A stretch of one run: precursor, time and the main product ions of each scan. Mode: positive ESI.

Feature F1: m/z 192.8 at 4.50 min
      质荷比  相对强度 [%]
    100.7        12
    116.8         4
    133.2         5
    145.6        21
    146.8         5
    148.6       100
    159.6         7
    163.8         4
    164.5        42
    165.3         4
    173.4        10
    175.0        18
    177.3        12
    178.2         6
    179.5         9
    192.7        35

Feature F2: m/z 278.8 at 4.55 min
      质荷比  相对强度 [%]
    148.8        58
    183.2         7
    194.3         6
    203.8        10
    204.5       100
    222.7        10
    232.5        10
    240.7        11
    275.7         4
    278.6         6

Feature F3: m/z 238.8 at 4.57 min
      质荷比  相对强度 [%]
    146.8        40
    150.3         8
    162.8       100
    164.7        17
    165.6         9
    176.7        76
    177.8         7
    178.6        12
    189.4        14
    190.9        15
    206.7        48
    207.4        38
    208.2        15
    210.6         9
    220.7        18
    221.4         4

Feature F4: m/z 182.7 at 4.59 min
      质荷比  相对强度 [%]
     98.7         7
    104.8         5
    108.9         4
    122.9         5
    126.7        19
    144.1         9
    150.6         4
    154.0        10
    154.7       100
    162.9         5
    164.8        29
    182.8        16

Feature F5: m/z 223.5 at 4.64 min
      质荷比  相对强度 [%]
    132.7         6
    148.7         4
    160.9         6
    176.7       100
    177.8        15
    191.7        24
    194.9        15
    205.3        30
    209.6        10
    223.8        40

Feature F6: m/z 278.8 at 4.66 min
      质荷比  相对强度 [%]
    148.9        66
    166.5        17
    192.5         5
    203.7        20
    204.6       100
    217.6         4
    242.8        13
    243.8         9
    260.7        27
    261.7        14

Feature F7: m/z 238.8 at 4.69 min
      质荷比  相对强度 [%]
    104.9        13
    162.8       100
    164.7         9
    165.5         6
    176.7        23
    181.3         5
    189.6        12
    190.6        14
    192.7        21
    193.7         6
    200.0        31
    201.5        11
    206.8        73
    207.6         8
    208.2         8
    210.5         4
    212.3         4
    220.9        51
    224.6        15
    229.4        25
    239.1        17

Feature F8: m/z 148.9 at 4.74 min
      质荷比  相对强度 [%]
     72.9         8
     84.8         7
     86.6         6
    101.8         7
    106.8         7
    107.9         6
    115.3         4
    116.5        67
    120.8        26
    127.5        20
    130.5        28
    134.5        24
    138.6        22
    148.9       100

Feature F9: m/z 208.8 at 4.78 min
      质荷比  相对强度 [%]
     86.6        12
    130.5        22
    139.0        24
    145.5        29
    152.6        13
    161.1        42
    162.5        12
    163.3         5
    164.8         9
    172.8        45
    175.5         8
    176.8        56
    177.8         9
    178.7        15
    179.4        29
    180.1        25
    190.8       100
    209.0        30

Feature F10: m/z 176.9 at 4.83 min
      质荷比  相对强度 [%]
    100.7         5
    120.5        20
    130.6        87
    137.8        20
    139.5        14
    144.7        45
    148.5       100
    158.8        40
    162.6         5
    165.3         7
    166.4         8
    174.6         5
    176.9        80

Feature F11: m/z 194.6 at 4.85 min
      质荷比  相对强度 [%]
     88.6         5
    150.7        11
    161.6        65
    162.7        16
    171.8         6
    176.6        17
    178.5         5
    179.5       100
    180.6        12
    194.9        13

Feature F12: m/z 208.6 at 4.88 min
      质荷比  相对强度 [%]
    116.8        17
    132.5        31
    134.5        64
    136.6        19
    146.8        36
    147.9         9
    161.6         5
    162.5        43
    172.4        13
    175.7        18
    177.6        18
    179.0        19
    179.6        36
    180.6        21
    190.5       100
    191.5        34
    193.4        36
    198.8        28
    208.9        19

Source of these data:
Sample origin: Pseudomonas aeruginosa
Instrument: LCQ Advantage
Preparation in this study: Culture extracts fractionated into seven fractions (A-G), each run in triplicate; LC-MS/MS on an LCQ Advantage ion trap.
Strain: PA14
Treatment: untreated
Data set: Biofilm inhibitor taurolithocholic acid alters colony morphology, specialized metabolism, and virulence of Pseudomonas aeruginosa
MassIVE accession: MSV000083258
